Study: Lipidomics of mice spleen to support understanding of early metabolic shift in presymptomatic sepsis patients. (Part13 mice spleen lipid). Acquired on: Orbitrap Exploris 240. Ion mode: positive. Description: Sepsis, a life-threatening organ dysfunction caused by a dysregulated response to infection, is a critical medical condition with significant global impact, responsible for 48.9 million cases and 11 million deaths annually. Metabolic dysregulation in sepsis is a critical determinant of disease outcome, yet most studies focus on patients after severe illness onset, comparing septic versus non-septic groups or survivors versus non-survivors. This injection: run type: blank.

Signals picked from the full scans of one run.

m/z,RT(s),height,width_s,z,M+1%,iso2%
1055.298,911,1.8e6,3,1,94,59
1054.297,911,1.6e6,3,-,-,-
1096.324,911,2.5e5,3,1,88,73
1110.361,912,3.2e5,3,1,105,100
906.849,917,2.4e5,9,1,76,31
712.645,920,2.8e5,11,1,45,-
1128.316,926,1.3e6,4,1,110,-
1184.379,926,3.6e5,3,1,117,-
1170.343,926,2.9e5,3,1,98,75
1245.360,939,3.3e5,4,1,67,42
1202.335,940,1.0e6,4,1,113,-
1259.399,940,3.9e5,4,1,82,67
1258.398,940,2.7e5,4,-,-,-
1244.361,940,2.6e5,4,-,-,-
740.676,944,2.9e5,10,1,53,-
1276.353,952,8.4e5,3,1,123,-
1332.416,952,2.8e5,4,1,112,-
1318.380,952,2.5e5,4,1,126,106
759.695,955,2.7e5,7,1,22,-
756.690,956,6.8e6,9,1,49,15
705.583,956,6.4e6,10,1,46,13
700.628,956,6.4e6,10,1,48,15
728.659,956,2.4e6,7,1,48,17
742.676,956,2.0e6,10,1,53,14
721.553,956,1.6e6,9,1,49,17
683.601,956,9.6e5,10,1,54,15
741.653,956,4.8e5,9,-,-,-
726.643,956,2.5e5,3,-,-,-
903.726,960,3.4e5,9,1,55,-
954.834,960,2.5e5,7,-,-,-
898.770,960,4.9e5,10,1,68,26
919.701,960,2.4e5,7,1,68,-
1351.373,963,9.6e5,3,1,103,93
1350.372,963,6.6e5,4,-,-,-
1406.434,964,2.5e5,3,1,112,-
768.708,965,4.4e5,7,1,51,-
898.785,973,2.8e5,5,1,53,29
1424.391,974,5.1e5,3,1,132,-
782.723,974,3.8e5,9,1,49,-
926.802,980,2.7e5,9,1,59,-
